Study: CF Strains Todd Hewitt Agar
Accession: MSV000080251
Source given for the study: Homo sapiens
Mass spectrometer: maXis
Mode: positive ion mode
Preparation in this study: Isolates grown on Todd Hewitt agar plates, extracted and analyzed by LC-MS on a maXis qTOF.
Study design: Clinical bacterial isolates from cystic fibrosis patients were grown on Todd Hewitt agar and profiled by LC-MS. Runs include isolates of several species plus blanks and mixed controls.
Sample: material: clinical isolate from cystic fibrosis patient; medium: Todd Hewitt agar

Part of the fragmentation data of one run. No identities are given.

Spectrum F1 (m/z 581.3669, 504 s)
581.3672:100 578.8777:9 446.2658:8 436.3040:13 435.3130:37 411.2309:13 379.2108:9 358.2047:8 357.1882:19 307.1071:10 268.1847:8 267.1570:9 265.1770:26 239.1134:9 226.1796:9 211.1545:9 211.1285:12 211.1016:14 209.0740:8 187.0632:10 169.0474:14 167.0740:11

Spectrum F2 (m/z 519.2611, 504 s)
519.2621:100 516.3467:13 421.6531:14 412.1754:12 365.1747:10 364.1808:31 363.1697:27 354.2711:10 325.2567:9 317.1550:12 307.1141:12 304.0872:13 278.1860:15 261.1058:10 217.2027:9 197.0724:10 193.1185:13 189.0434:9 179.0683:15 162.1364:9 141.9614:12 107.0869:13

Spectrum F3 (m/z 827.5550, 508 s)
825.4757:11 518.1386:9 515.2862:11 501.2107:10 498.2787:46 497.2799:100 473.3094:13 466.3677:9 464.3136:10 438.2351:9 413.2618:10 380.2750:9 379.2938:19 379.2419:9 371.1671:9 362.2026:9 355.2753:12 354.2723:26 353.2675:43 284.1728:10 164.9174:10 162.9089:13

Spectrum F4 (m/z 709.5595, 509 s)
423.3407:5 388.2491:5 382.0499:5 381.2836:15 381.1839:5 380.2867:41 379.2825:92 378.8781:5 378.3387:10 375.2033:5 369.8394:6 355.2738:7 354.2691:17 353.8036:5 353.2679:100 339.2538:5 330.0533:5 305.9726:5 304.0735:5 269.9521:5 254.1057:4 212.8623:4

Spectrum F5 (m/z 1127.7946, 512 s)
763.1740:6 739.4448:11 681.4145:8 680.4307:17 570.3571:6 569.3588:7 495.2866:7 466.8956:8 466.3607:38 466.2901:5 465.5006:7 465.4154:12 465.3563:100 419.2330:7 406.7247:5 379.2726:8 359.2423:6 353.2577:6 323.2197:8 268.0674:8 213.1319:6 208.8928:7

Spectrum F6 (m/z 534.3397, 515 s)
534.3375:100 532.3748:8 501.7973:10 482.3207:7 478.2814:8 476.2886:9 423.2209:20 422.2133:27 375.2988:7 367.1627:11 366.1620:8 363.1641:8 352.1558:8 344.1551:9 302.0898:8 271.1221:8 266.2669:8 266.1339:8 238.1027:8 183.1019:8 175.0307:13 79.0542:9

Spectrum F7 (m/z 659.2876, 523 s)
659.2874:100 639.3071:11 551.3318:13 495.2580:20 471.2308:11 406.2354:10 391.1722:12 385.1837:13 355.1506:12 343.2083:11 286.1800:12 267.1311:12 262.1376:14 251.1259:12 216.9243:13 190.9558:12 189.1225:11 182.8977:13 163.1148:11 135.0045:11 131.0541:11 128.8740:12

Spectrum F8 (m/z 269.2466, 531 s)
262.1653:18 260.1645:96 259.8413:17 254.0894:17 207.1265:18 202.0852:16 188.0660:24 186.0558:24 184.0770:100 183.0682:19 176.0694:22 175.0629:53 172.0750:20 163.1172:17 159.0678:85 146.0604:35 132.0504:19 130.0665:29 107.0868:16 98.0238:18 91.0570:17 71.8978:17

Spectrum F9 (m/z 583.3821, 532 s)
583.3810:100 438.3306:10 437.3221:31 431.6720:4 422.2542:4 421.3428:4 421.2569:7 413.2464:9 395.3276:3 385.2232:21 357.1864:9 354.2204:4 335.1992:4 283.2686:4 267.1984:6 240.1643:5 239.1622:39 211.1317:8 210.8022:4 189.1390:3 169.0484:6 128.1125:4

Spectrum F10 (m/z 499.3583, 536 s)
499.3609:100 483.4618:8 482.2299:10 480.3067:8 413.3224:9 413.2860:8 396.9182:8 366.1327:11 361.3216:10 335.2183:32 310.2680:9 253.1844:8 244.1782:10 243.1170:10 241.0478:10 238.1798:11 234.1199:8 228.1421:10 206.1181:10 161.0220:9 158.9627:10 124.0501:10

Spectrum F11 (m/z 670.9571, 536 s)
670.9487:100 655.0506:22 558.3857:20 548.2015:24 475.3139:24 455.5483:28 448.3260:19 390.2964:22 389.2400:23 372.1674:19 332.1839:21 322.1736:21 311.1686:20 302.2147:19 288.1881:22 274.1852:19 244.1720:24 186.1234:26 169.1928:20 157.0959:25 101.1004:28 80.9515:28

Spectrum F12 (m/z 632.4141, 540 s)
632.4092:100 630.4102:13 629.4084:17 575.0289:8 574.3956:11 573.4038:15 572.3917:25 570.3715:9 548.2804:8 520.2930:19 505.3044:7 491.3218:7 390.1706:7 377.3355:8 347.3160:9 307.1872:9 291.2299:8 280.1556:7 271.1226:7 253.1242:7 185.1469:8 177.1316:7

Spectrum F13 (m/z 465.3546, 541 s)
465.3553:100 463.3005:6 434.1489:8 432.3820:8 423.2050:8 405.3062:6 353.2231:14 351.8575:6 348.2424:6 314.1735:6 306.2092:7 236.9753:10 219.2051:7 193.1210:7 191.1041:6 176.0652:6 153.0532:7 137.0983:7 133.0231:7 109.1019:6 106.0750:9 74.9483:9

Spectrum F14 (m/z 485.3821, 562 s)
485.3810:100 483.3582:5 460.3678:6 458.3866:11 424.9615:4 385.2892:8 383.6988:7 370.4280:9 337.8087:8 320.9292:10 258.1650:8 241.9960:9 232.1559:8 226.0778:7 194.0809:8 184.8934:7 157.1207:6 154.9677:10 152.0712:8 143.1123:8 102.0943:7

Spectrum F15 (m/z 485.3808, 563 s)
485.3824:100 483.3218:8 461.3704:9 460.3765:6 450.3521:6 447.3408:7 428.3036:6 413.2530:6 398.3208:8 371.1627:6 345.2366:6 327.1842:10 323.2944:6 316.1569:8 315.8389:9 243.8456:6 242.2866:6 216.1343:10 198.9912:8 176.0350:8 169.0478:10 95.0861:6

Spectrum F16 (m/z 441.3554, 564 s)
441.3549:100 439.4071:6 439.3778:6 418.8654:5 357.1354:5 332.1765:6 310.3029:5 304.1980:5 268.1585:6 260.2134:6 233.1930:6 219.2083:7 184.8861:8 183.0914:5 163.1479:6 140.1151:6 125.0328:5 117.0790:7 112.1146:6 107.0478:7 87.0429:5 84.0789:6

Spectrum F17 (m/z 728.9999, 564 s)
728.9990:30 688.4623:9 687.4432:19 686.4404:53 685.6000:8 685.4373:100 666.5274:7 595.1322:7 591.5309:19 470.3210:7 371.7991:7 331.2254:7 316.1997:7 312.1054:6 283.2284:7 244.1688:11 233.1748:8 203.1206:6 188.1179:9 175.1352:15 175.0423:6 147.1114:6

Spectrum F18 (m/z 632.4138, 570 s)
632.4109:100 630.3982:17 578.6721:11 576.3814:11 573.4093:14 572.3946:24 461.2472:10 424.4745:12 310.1211:10 309.1591:11 293.1721:23 266.1385:21 260.8264:13 237.1042:10 235.1401:11 217.0973:11 212.0973:10 211.0999:14 199.1150:10 139.0384:11 125.0996:12 87.0467:13

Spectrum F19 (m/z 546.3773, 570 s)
546.3760:100 544.4205:12 544.3561:18 492.3511:10 489.3050:15 434.2504:11 427.3011:9 376.1837:8 361.2310:8 340.2065:8 260.1719:10 205.0493:8 201.0863:9 185.0821:15 184.8867:14 183.0660:23 165.0895:9 165.0556:15 163.0787:16 151.0728:9 139.0795:9 137.0566:11

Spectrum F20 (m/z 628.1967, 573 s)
624.5469:16 609.5306:17 429.0846:22 372.1021:37 371.1004:100 364.2201:15 357.0663:31 356.0678:38 355.0700:83 341.2049:17 338.1712:16 309.1524:16 270.1027:14 269.7924:15 226.9549:15 225.0631:30 224.0860:15 224.0580:24 223.0707:27 196.1055:15 168.0546:16 115.0917:16

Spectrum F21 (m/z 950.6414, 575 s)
890.3817:3 686.4650:3 417.3334:4 406.7531:4 342.7780:3 291.2175:4 290.2015:5 289.2005:20 288.1961:100 287.6856:3 287.1833:10 287.0588:4 286.2313:4 286.1804:61 270.7400:4 261.8420:4 223.1078:4 196.8773:3 195.7993:4 188.0717:3 124.0790:3 67.9668:4

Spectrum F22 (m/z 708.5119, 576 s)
705.4659:20 704.4929:14 665.4579:19 664.4533:68 663.4543:68 663.3542:16 609.3976:14 608.3900:27 607.3900:100 553.3342:15 552.3351:26 551.3268:52 496.2673:30 495.2629:64 440.6685:12 439.2841:13 401.3502:14 323.9241:12 323.1267:13 306.1771:22 288.1686:14 260.1619:21

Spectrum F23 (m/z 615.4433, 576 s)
615.4449:100 613.4283:12 612.3934:11 547.8939:14 458.2888:12 438.2181:12 432.9986:11 344.7791:15 342.7850:13 340.2391:14 327.1953:11 288.1894:25 239.1150:13 228.0803:13 207.0809:18 205.1972:13 175.0291:13 154.0313:14 135.1016:12 129.0569:14 110.8887:13 98.0948:15

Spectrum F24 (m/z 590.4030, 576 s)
590.4013:100 588.5936:14 587.5512:15 554.3528:15 551.3427:14 529.4394:14 479.2483:14 419.9971:15 386.9494:16 373.2110:20 366.2314:14 360.2527:14 346.7937:22 310.3484:18 310.3148:15 284.8197:15 250.8804:16 223.8654:14 221.1137:17 177.0886:48 109.1061:16 93.0693:14

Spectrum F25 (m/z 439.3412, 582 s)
439.3430:100 437.2076:20 419.2526:10 415.2285:12 405.3633:10 402.2553:12 396.1229:12 385.1806:10 356.3023:10 339.1515:9 309.2851:9 302.8235:13 267.1345:10 242.8476:10 222.0195:10 198.9805:10 185.8944:16 180.1047:10 163.9056:9 129.0549:11 121.0639:9 108.0499:16

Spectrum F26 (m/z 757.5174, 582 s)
757.5150:100 755.5438:34 663.4669:32 568.4456:24 561.3920:21 508.3527:22 447.2961:34 423.7502:26 302.2081:23 298.1714:21 280.1538:30 258.1527:22 255.1622:21 233.1711:63 222.0995:23 215.1432:42 186.1264:72 184.0741:43 175.1355:36 157.1246:25 157.1048:26 117.0895:25

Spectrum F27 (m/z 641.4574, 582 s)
641.4506:37 586.4085:26 584.4204:17 532.2938:17 478.3187:42 477.3200:100 472.2686:15 340.1783:16 298.1650:37 281.1622:22 281.1396:15 280.1552:57 278.1389:21 262.7275:13 262.1449:18 260.1255:14 244.1365:29 234.1481:28 217.1414:17 184.8848:15 124.0524:14 87.0449:16

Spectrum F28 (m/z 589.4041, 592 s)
555.3823:9 505.4420:9 497.3186:10 471.5325:9 413.2628:21 360.2122:16 351.2163:10 338.3346:9 311.1855:11 310.3094:19 304.1802:11 240.1346:11 226.1283:12 202.0397:11 200.1354:31 199.1307:100 196.8600:10 185.0952:10 179.1105:13 167.1507:10 115.1382:9 76.8812:10

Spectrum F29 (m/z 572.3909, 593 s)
572.3929:100 570.3694:11 569.4224:15 512.3701:17 460.2658:52 413.2690:10 401.2553:11 400.2439:17 387.8848:10 378.0040:10 324.9556:12 266.1396:36 253.1021:10 249.1455:11 248.1265:19 203.1266:11 202.1189:12 184.0878:12 181.1358:10 177.0549:11 118.0987:11 91.9795:10

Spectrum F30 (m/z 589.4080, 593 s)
587.5503:9 567.3419:8 451.3025:10 440.3224:7 435.2936:9 434.2928:7 413.2660:22 378.2398:9 355.0873:9 332.2161:16 286.2105:8 286.1442:25 245.1192:16 230.1553:7 222.1230:8 210.9754:12 203.0954:8 200.1365:26 199.1298:100 197.1163:9 158.9677:9 117.0920:11

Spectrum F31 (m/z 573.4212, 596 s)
573.4219:100 571.4183:7 513.3677:10 512.3729:7 462.3034:12 461.2982:32 460.2704:11 443.2933:7 417.3144:8 377.2390:12 359.2289:8 331.2340:14 301.1421:7 267.1407:9 266.1409:14 249.0890:8 248.1274:9 247.1050:14 241.0674:10 202.1206:8 177.0972:9 149.0601:9

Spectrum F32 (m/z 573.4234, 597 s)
573.4277:100 547.8299:13 513.3673:12 462.2954:21 461.2965:43 460.2740:17 453.3326:12 400.2416:12 377.2415:11 359.2303:16 331.2365:26 303.9906:12 248.1271:17 248.0898:14 247.1048:36 220.0990:22 197.0802:17 181.9557:12 178.0909:11 177.0869:19 123.0824:12 89.0595:12

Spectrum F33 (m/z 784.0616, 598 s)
784.0638:47 782.5215:29 780.4980:35 759.5168:31 663.4635:31 621.4081:34 612.6265:29 563.4288:31 505.3334:42 438.8643:34 429.2928:30 331.2288:40 306.2094:32 302.2117:31 287.1972:32 244.1714:35 233.1739:62 186.1232:100 176.1393:56 175.1315:67 117.0927:69 87.0431:29

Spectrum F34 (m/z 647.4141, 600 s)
647.4148:100 645.4926:23 645.4324:15 588.7048:10 587.3968:18 538.3922:11 535.2948:20 511.4766:11 475.2717:18 470.7525:11 342.1083:11 325.1562:10 305.1524:11 285.8172:12 281.1414:50 263.1375:23 235.1364:14 207.1154:11 163.9055:12 157.0237:10 141.0958:11 138.0101:11

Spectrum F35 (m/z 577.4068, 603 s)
577.4066:100 575.5143:18 575.4174:21 575.1188:12 529.4587:10 481.4233:11 449.2151:18 408.2810:29 407.2760:59 381.2542:19 379.2810:10 363.2548:26 315.0207:10 294.1381:13 282.1393:14 237.1476:12 236.1229:10 210.1334:10 205.0410:10 176.0672:11 153.0463:11 95.0844:10

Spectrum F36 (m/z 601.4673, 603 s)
601.4698:100 599.4446:7 492.2571:8 435.3771:7 429.2557:12 421.2591:17 365.2249:7 309.1314:7 285.8108:6 283.1254:8 281.2585:6 280.1527:6 263.9922:7 260.1630:7 259.1291:21 244.8375:6 243.2196:8 234.1172:7 229.1554:6 227.1226:7 168.0366:6 135.0811:7

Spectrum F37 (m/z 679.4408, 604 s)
679.4363:100 677.4932:17 677.4154:62 676.4799:12 619.4081:14 581.4017:11 580.4387:10 577.4969:17 577.4534:11 569.4517:11 551.3344:13 507.2843:16 477.3196:18 372.2024:10 371.1676:19 237.0749:16 233.1752:16 215.1395:10 207.1000:12 193.0801:14 185.1147:12 184.8876:11

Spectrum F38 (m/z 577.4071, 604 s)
577.3998:100 575.4199:27 575.1016:13 538.3793:15 535.3601:17 535.3208:17 518.7234:13 467.2533:13 441.3083:14 435.3026:20 421.3274:14 407.2796:70 381.2709:17 363.2474:44 323.8176:14 306.1400:15 279.1522:17 227.8093:14 188.1047:15 165.0914:22 113.0218:14 109.1022:15

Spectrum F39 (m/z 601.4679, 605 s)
601.4630:100 582.4427:13 577.3492:15 565.1953:12 545.3530:12 538.4393:13 535.3995:13 515.0084:13 487.2246:15 444.1945:14 428.2474:12 385.1731:13 322.1724:12 295.1927:12 261.1416:12 206.9184:13 198.9190:16 182.9627:12 158.9680:16 133.0854:11 107.9735:12 86.0943:13

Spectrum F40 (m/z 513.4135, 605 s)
513.4138:100 511.3991:3 503.8765:5 489.1265:4 452.9053:3 442.8130:4 397.2874:3 358.1625:3 343.1466:8 328.3406:3 285.1325:3 284.8137:5 260.1627:3 256.2624:4 252.8876:4 231.1399:4 176.0706:3 175.0401:3 164.1120:3 160.0350:3 147.1262:4 133.0854:5

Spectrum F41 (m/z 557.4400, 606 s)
557.4400:100 554.8780:4 554.4051:4 536.8485:5 504.9743:4 503.1221:4 495.3447:4 458.2809:5 437.3619:4 375.2266:5 347.1830:4 285.2632:5 285.1792:4 239.1505:4 235.1463:4 216.1787:5 178.9062:4 175.0162:4 167.0844:4 163.1455:4 133.1088:5 118.0880:4

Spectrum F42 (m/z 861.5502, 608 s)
861.5463:11 787.4757:9 732.4224:13 731.4140:24 693.3644:11 676.3532:15 675.3528:19 638.2979:13 637.3032:31 620.2921:11 619.2859:22 583.3612:13 582.2396:23 581.2370:42 564.2344:10 563.2274:29 528.3028:31 527.2982:100 472.2389:32 471.2372:75 416.1770:32 415.1750:78

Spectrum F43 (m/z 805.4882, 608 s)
732.4359:8 731.4103:11 676.3391:11 675.3508:21 620.2966:14 619.3004:26 581.2323:11 564.2328:10 563.2315:17 529.2996:10 528.3034:28 527.3002:58 472.2372:16 471.2385:76 417.1800:10 416.1747:14 415.1750:100 334.0920:7 267.1169:21 244.1655:7 205.1145:7 149.0635:22

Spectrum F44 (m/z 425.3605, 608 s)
425.3605:100 423.3074:4 423.2215:2 421.2118:3 420.3188:2 419.9276:2 407.8517:3 385.2227:2 371.2356:2 342.1778:3 332.8904:2 260.1266:2 232.0528:2 149.1315:2 147.1161:2 139.1144:3 117.0725:3 112.0514:2 111.0206:3 95.0842:2 92.0728:2 73.9638:3

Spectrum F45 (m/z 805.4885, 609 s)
802.5673:20 620.2994:26 619.2906:31 581.2345:30 564.2348:16 563.3143:14 563.2189:17 561.3486:15 529.2953:17 528.2990:16 527.3036:77 472.2446:20 471.2426:97 416.1815:23 415.1776:100 401.1855:14 337.1513:14 267.1227:25 244.1625:14 215.1436:15 164.1090:14 131.0312:15

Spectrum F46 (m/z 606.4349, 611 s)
604.4171:16 603.4076:14 591.2875:11 434.3438:11 434.2904:48 389.2794:11 388.2847:17 348.9514:12 323.1684:21 322.1641:100 309.0084:11 305.1590:14 304.1596:19 276.1635:19 244.1251:12 203.1292:12 199.1596:12 192.0672:21 184.8925:11 170.1222:12 152.1055:11 145.1001:11

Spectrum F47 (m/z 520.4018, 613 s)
520.4032:47 463.2143:9 408.2740:21 296.1507:11 278.1414:26 251.1509:14 250.1440:100 235.0948:10 232.1381:25 210.1206:9 209.1155:11 208.1327:10 191.1088:30 190.1270:11 181.1255:13 172.7908:9 165.0889:9 163.1127:14 146.9117:10 131.0887:10 95.9062:10 56.0823:10

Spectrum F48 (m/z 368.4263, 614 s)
368.4283:100 366.3655:7 366.0802:7 364.9248:7 324.3261:21 296.0302:12 291.2679:6 286.2448:10 210.9672:5 199.1378:4 184.8958:10 183.1819:11 174.0526:11 169.0458:8 166.1559:7 84.0810:10

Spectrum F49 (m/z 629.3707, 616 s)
629.3723:100 627.4443:13 544.3630:21 521.3023:11 500.3658:12 428.7738:13 413.2823:14 362.0061:13 320.1005:11 311.2565:14 288.1965:10 260.1721:10 226.0752:11 216.9247:10 195.0795:12 176.0735:11 171.9867:11 153.1299:11 133.1014:12 132.9821:10 111.1193:11 90.9767:10

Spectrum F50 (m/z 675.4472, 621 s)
675.4573:100 673.5035:19 607.4169:28 572.2855:16 505.8848:19 417.3203:16 414.8302:17 293.6976:16 281.6878:17 273.2441:17 235.1625:20 206.1370:48 198.9828:16 198.1928:15 190.9172:17 177.1146:15 175.1289:16 173.1143:16 171.1374:14 157.1190:23 157.0882:15 145.0881:15

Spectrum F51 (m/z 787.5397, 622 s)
787.5428:100 786.0035:14 783.5660:16 739.4336:13 728.6779:16 728.5298:15 727.5267:15 705.5305:19 551.5012:13 484.2309:14 357.2704:13 284.8119:14 243.9357:15 233.9707:14 233.1777:13 218.9169:14 218.1411:18 216.9213:13 131.0382:14 124.0832:25 89.0593:14 87.0466:15

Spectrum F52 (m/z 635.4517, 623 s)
635.4497:100 633.4335:39 633.3464:15 621.4756:12 585.9116:14 525.3390:14 523.3248:43 521.4297:13 521.3865:16 521.3181:20 513.2413:14 475.2982:17 446.6992:13 411.1944:25 391.1752:23 260.0857:13 242.8540:16 234.0260:13 203.0561:12 201.1400:12 120.0055:13 87.0542:15

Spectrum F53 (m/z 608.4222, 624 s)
608.4168:100 606.4116:56 605.5226:25 605.4084:69 547.4086:28 545.3779:26 541.3260:23 495.2917:64 493.2859:25 438.2607:26 437.3123:23 396.3843:25 372.1756:23 297.1153:24 284.8203:29 282.2768:35 239.0557:46 233.1844:28 225.0763:40 211.0364:24 184.8897:30 87.0487:24

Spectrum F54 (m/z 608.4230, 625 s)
608.4207:100 606.4135:43 605.5012:23 605.4017:23 533.0648:20 496.2932:23 495.2926:42 495.1415:17 494.2844:17 493.3649:17 310.3095:27 299.0608:34 282.8176:17 269.8218:17 267.0891:19 240.0338:18 225.0748:23 213.1411:16 191.1431:16 181.0853:16 176.0910:17 175.0385:16

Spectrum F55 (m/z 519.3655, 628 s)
519.3665:100 517.3804:10 516.3515:9 497.3369:8 477.7870:9 469.9286:9 460.9822:10 410.4333:10 409.2470:8 407.2365:47 298.3391:9 296.1285:9 295.1059:9 284.0988:10 271.1879:9 254.0484:8 251.1669:10 199.1372:13 195.1014:9 179.1027:9 172.0750:9 147.1186:8

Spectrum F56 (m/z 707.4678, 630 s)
707.4650:100 705.4746:22 664.4515:20 663.4388:15 409.1530:12 397.9160:12 395.7577:13 353.2320:12 345.1828:15 339.2968:14 331.1770:12 320.1564:13 289.1974:21 261.0763:15 260.1633:16 255.1591:13 245.9577:12 215.1621:12 172.9050:13 158.1226:13 157.1230:19 155.0641:12

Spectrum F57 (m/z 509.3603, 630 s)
509.3576:100 507.4241:11 507.3320:12 506.3545:11 465.1528:12 406.8004:11 397.2344:20 381.7967:10 376.2238:10 371.1607:14 352.1522:13 330.8188:15 307.2600:11 294.2532:14 283.2615:11 283.1746:11 280.1552:13 256.2679:12 252.9942:15 242.8408:20 209.0650:13 165.1342:14

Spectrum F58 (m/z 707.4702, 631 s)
707.4708:100 705.7803:9 705.4517:8 704.9712:9 704.4681:11 704.0544:9 669.9183:8 663.4670:11 607.3844:11 594.3657:9 551.3296:11 439.1587:8 390.2526:10 367.2056:9 345.2403:8 260.1586:10 240.1008:9 233.0896:10 215.1214:8 214.8270:10 206.1406:10 156.0981:9

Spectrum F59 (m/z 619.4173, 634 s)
619.4145:100 617.5880:18 617.4340:30 616.4609:15 561.3589:20 509.2989:21 503.2827:16 482.4137:16 476.4070:18 468.2029:15 447.3115:20 445.2673:15 415.2163:15 293.1671:15 285.8040:15 282.1258:18 229.1493:17 184.8983:20 176.0830:40 158.9628:20 132.1033:16 45.0237:16

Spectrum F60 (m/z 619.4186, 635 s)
619.4153:100 617.4417:26 616.5814:24 616.5466:17 616.4514:14 574.3586:23 531.2940:15 518.4103:14 508.3031:15 507.2938:29 449.1767:15 447.3080:17 347.1162:15 315.1064:14 258.1462:14 230.1976:13 209.1200:16 203.0360:16 184.8820:17 162.0656:15 132.0987:14 97.1051:18

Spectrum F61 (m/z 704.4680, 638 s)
704.4697:31 702.5090:83 701.9894:11 701.5069:100 701.3457:11 698.5740:11 669.4655:11 577.5096:11 470.3205:13 291.2144:12 290.2736:12 264.1820:13 261.1632:12 260.1628:12 258.1552:11 248.1639:12 229.1427:12 215.1673:22 206.1438:11 146.8678:11 132.1007:11 115.0743:12

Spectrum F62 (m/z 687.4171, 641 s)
687.4128:100 685.4250:25 668.7150:12 645.3754:17 577.5385:12 517.3598:12 414.0132:12 401.2703:13 398.2178:14 385.2383:12 339.1068:12 267.1859:12 262.1505:15 233.0684:16 218.9197:12 200.1230:13 186.1190:12 158.9625:12 135.0784:12 96.0909:13 87.0466:15 87.0317:12

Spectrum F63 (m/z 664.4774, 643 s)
664.4798:100 662.4899:32 662.4516:26 661.4674:29 553.3569:18 552.3522:52 511.5637:17 510.5594:22 492.3289:24 440.2306:17 380.1994:17 362.1948:14 353.2428:17 329.1833:14 299.3015:14 283.2585:16 282.8204:14 278.1364:29 260.1289:19 176.0682:13 175.0318:13 90.9794:15
